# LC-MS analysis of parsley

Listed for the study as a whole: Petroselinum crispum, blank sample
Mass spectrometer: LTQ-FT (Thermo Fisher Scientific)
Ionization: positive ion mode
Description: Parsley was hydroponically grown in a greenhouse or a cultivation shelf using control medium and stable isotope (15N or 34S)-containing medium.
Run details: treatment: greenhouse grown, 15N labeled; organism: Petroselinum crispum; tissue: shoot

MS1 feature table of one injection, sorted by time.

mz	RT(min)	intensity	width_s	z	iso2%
289.0674	24.54	2.9e4	16	-	-
445.2397	24.57	3.9e4	25	-	-
284.1331	24.57	1.7e4	28	-	-
225.0425	24.57	1.6e4	18	-	-
296.1695	24.57	1.5e4	14	-	-
243.1484	24.63	4.7e4	42	-	-
358.1694	24.70	1.5e4	41	-	-
449.1783	24.82	2.4e4	13	-	-
365.1469	24.88	5.8e4	13	-	-
435.1986	24.88	5.0e4	21	-	-
525.1922	24.88	4.8e4	17	-	-
224.1045	24.88	4.4e4	17	-	-
433.1826	24.88	2.7e4	24	-	-
559.2115	24.88	2.7e4	17	-	-
493.2035	24.88	2.2e4	16	-	-
463.1914	24.88	2.2e4	13	-	-
509.1975	24.88	2.2e4	14	-	-
589.2233	24.88	2.0e4	20	-	-
481.1856	24.88	1.7e4	13	-	-
351.1044	24.94	1.5e5	74	1	-
256.1387	24.94	1.2e5	16	-	-
547.2507	24.94	1.0e5	21	1	-
284.1698	24.94	6.2e4	20	-	-
495.2191	24.94	5.5e4	17	-	-
573.1925	24.94	5.3e4	20	-	-
277.0681	24.94	4.8e4	13	-	-
319.0970	24.94	3.7e4	17	-	-
553.2229	24.94	3.3e4	20	-	-
371.1230	24.94	2.9e4	16	-	-
465.2110	24.94	2.5e4	13	-	-
182.0811	24.94	1.6e4	13	-	-
295.1508	24.98	1.3e4	68	-	-
371.2034	25.04	3.6e4	29	-	-
479.2211	25.04	3.2e4	21	-	-
297.1546	25.10	4.2e4	19	-	-
429.2441	25.17	4.9e4	21	-	-
388.1811	25.17	2.8e4	12	-	-
385.1381	25.17	1.9e4	57	-	-
271.0595	25.17	1.4e4	37	-	-
365.0881	25.17	1.3e4	30	-	-
309.1802	25.25	5.9e4	21	-	-
385.2192	25.25	4.0e4	21	-	-
445.2398	25.32	1.9e5	25	1	-
133.0987	25.32	7.1e4	25	-	-
174.1252	25.32	5.8e4	25	-	-
383.2036	25.32	4.2e4	25	-	-
523.2142	25.32	3.4e4	25	-	-
475.2138	25.32	3.3e4	25	-	-
1381.2140	25.32	2.2e4	36	-	-
509.2341	25.37	3.6e4	25	-	-
493.2045	25.37	2.7e4	11	-	-
337.1748	25.37	2.4e4	15	-	-
497.2711	25.44	4.6e4	33	-	-
704.2233	25.44	3.8e4	32	-	-
328.1598	25.50	2.3e4	113	-	-
300.1648	25.50	1.5e4	16	-	-
542.1150	25.58	6.3e4	72	-	-
649.2173	25.65	1.0e5	16	-	-
666.2432	25.65	8.9e4	16	-	-
485.0934	25.65	6.9e4	57	1	-
349.1078	25.65	6.1e4	16	-	-
335.1308	25.65	2.3e4	70	-	-
270.1544	25.70	9.8e4	25	-	-
664.2301	25.70	1.9e4	54	-	-
313.1487	25.70	1.8e4	37	-	-
496.1657	25.70	1.3e4	69	-	-
358.2065	25.76	1.8e5	41	1	-
330.1753	25.76	6.6e4	67	-	-
406.1341	25.76	3.5e4	14	-	-
408.1497	25.76	2.9e4	73	1	-
253.1280	25.76	2.3e4	25	-	-
291.0839	25.76	1.3e4	17	-	-
347.1699	25.82	1.2e4	38	-	-
358.1700	25.88	1.5e5	18	1	-
680.2225	25.88	1.1e5	18	-	-
663.1966	25.88	6.5e4	18	-	-
297.1537	25.88	1.9e4	48	-	-
394.1701	26.06	1.1e5	73	1	-
458.1856	26.06	2.2e4	20	-	-
1381.1703	26.20	1.2e4	34	-	-
405.1307	26.26	5.7e4	11	-	-
316.1416	26.26	4.8e4	15	-	-
274.0064	26.26	3.7e4	20	-	-
296.1697	26.26	3.4e4	44	-	-
232.9799	26.26	3.3e4	23	-	-
366.2116	26.32	4.0e4	19	-	-
385.1382	26.38	7.6e4	19	-	-
268.1387	26.38	6.8e4	79	1	-
463.1569	26.38	3.0e4	15	-	-
284.1335	26.44	2.3e4	20	-	-
348.1277	26.44	1.7e4	24	-	-
313.1490	26.51	8.1e4	16	-	-
335.1309	26.51	5.9e4	20	-	-
469.1854	26.57	1.4e4	27	-	-
295.1925	26.66	3.1e4	12	-	-
283.1585	26.66	1.5e4	32	-	-
408.1492	26.72	7.3e4	16	-	-
270.1542	26.72	4.7e4	19	-	-
514.2486	26.72	3.0e4	28	-	-
485.0933	26.78	1.1e5	19	-	-
